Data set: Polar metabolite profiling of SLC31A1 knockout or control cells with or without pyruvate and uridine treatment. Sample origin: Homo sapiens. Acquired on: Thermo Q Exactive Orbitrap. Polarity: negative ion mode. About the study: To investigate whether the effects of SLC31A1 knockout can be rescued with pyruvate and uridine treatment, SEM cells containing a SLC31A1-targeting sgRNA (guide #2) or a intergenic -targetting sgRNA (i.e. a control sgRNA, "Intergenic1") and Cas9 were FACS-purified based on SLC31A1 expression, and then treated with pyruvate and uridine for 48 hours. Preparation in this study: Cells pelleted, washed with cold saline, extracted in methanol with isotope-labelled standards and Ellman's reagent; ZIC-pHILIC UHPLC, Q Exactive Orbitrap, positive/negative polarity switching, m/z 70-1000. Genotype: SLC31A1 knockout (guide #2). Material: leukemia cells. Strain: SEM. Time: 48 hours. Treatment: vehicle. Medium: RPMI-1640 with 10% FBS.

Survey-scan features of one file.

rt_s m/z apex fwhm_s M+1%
244 138.968 1.5e6 22 -
244 155.966 1.3e6 12 -
245 291.957 1.1e6 13 -
247 178.987 1.5e6 7 -
247 194.011 1.5e6 9 -
247 167.988 1.3e6 7 -
247 180.988 1.2e6 6 -
248 350.953 8.1e5 6 -
248 261.229 6.8e5 7 -
250 396.022 1.3e6 6 -
250 88.107 1.4e6 21 -
250 154.047 1.2e6 12 -
250 263.972 8.4e5 6 -
251 139.029 1.4e6 12 -
251 151.994 1.3e6 6 -
251 307.126 1.1e6 6 -
251 379.008 8.7e5 7 -
253 241.974 1.4e6 7 -
254 228.997 1.6e6 6 -
254 286.971 1.2e6 9 -
254 170.992 1.2e6 9 -
257 200.984 1.4e6 7 -
257 306.843 1.2e6 25 -
257 177.002 1.1e6 7 -
260 176.018 1.4e6 7 -
260 88.107 1.3e6 6 -
260 153.947 1.3e6 6 -
260 246.985 1.1e6 10 -
262 243.989 1.4e6 18 -
262 141.985 1.3e6 6 -
263 379.008 1.2e6 12 -
263 422.997 1.4e6 15 -
263 307.129 1.1e6 3 -
265 286.971 1.4e6 5 -
266 139.029 1.3e6 12 -
268 138.968 1.4e6 21 -
272 246.985 1.2e6 4 -
272 78.906 1.2e6 22 -
272 138.942 1.1e6 10 -
272 247.978 9.7e5 4 -
273 275.013 9.6e5 31 -
273 176.984 1.3e6 12 -
273 263.973 7.5e5 6 -
276 151.994 1.4e6 7 -
278 76.748 1.2e6 31 -
278 228.997 1.1e6 9 -
278 259.948 8.5e5 12 -
281 108.003 1.4e6 9 -
281 140.990 1.3e6 9 -
282 139.029 1.1e6 12 -
284 273.961 9.9e5 6 -
285 154.048 1.1e6 6 -
288 350.953 1.0e6 7 -
288 80.965 1.4e6 6 -
288 306.842 1.4e6 25 -
290 189.979 1.6e6 16 -
290 138.943 1.3e6 7 -
290 310.978 1.3e6 12 -
294 197.006 1.4e6 7 -
297 228.997 1.1e6 14 -
299 399.962 8.1e5 6 -
301 395.927 1.6e6 18 -
301 618.961 8.7e5 6 -
302 154.993 1.6e6 9 -
302 108.003 1.5e6 27 -
303 76.748 1.0e6 24 -
304 261.229 9.7e5 6 -
305 302.015 1.6e6 53 -
305 228.997 1.1e6 4 -
306 78.906 1.5e6 25 -
306 350.953 9.9e5 4 -
310 141.985 1.3e6 6 -
310 302.015 7.9e5 4 -
313 206.990 1.5e6 12 -
315 156.996 1.5e6 18 -
316 217.020 1.6e6 12 -
316 229.999 1.5e6 9 -
316 154.047 1.4e6 24 -
316 277.009 1.2e6 7 -
316 241.974 1.1e6 8 -
316 243.989 9.9e5 6 -
317 302.015 7.4e5 4 -
317 273.962 7.1e5 7 -
318 184.023 1.4e6 9 -
318 618.959 1.2e6 4 -
318 273.005 1.0e6 10 -
319 135.056 1.0e6 21 -
319 147.015 8.8e5 9 -
319 228.997 7.8e5 5 -
321 215.988 1.4e6 10 -
321 175.486 1.2e6 10 -
321 151.994 1.1e6 6 -
321 244.008 6.2e5 10 -
321 286.971 6.1e5 3 -
322 594.979 7.7e5 24 -
322 150.002 1.5e6 30 -
322 122.025 1.2e6 7 -
322 246.023 8.5e5 11 -
322 199.991 6.6e5 6 -
324 179.996 1.3e6 24 -
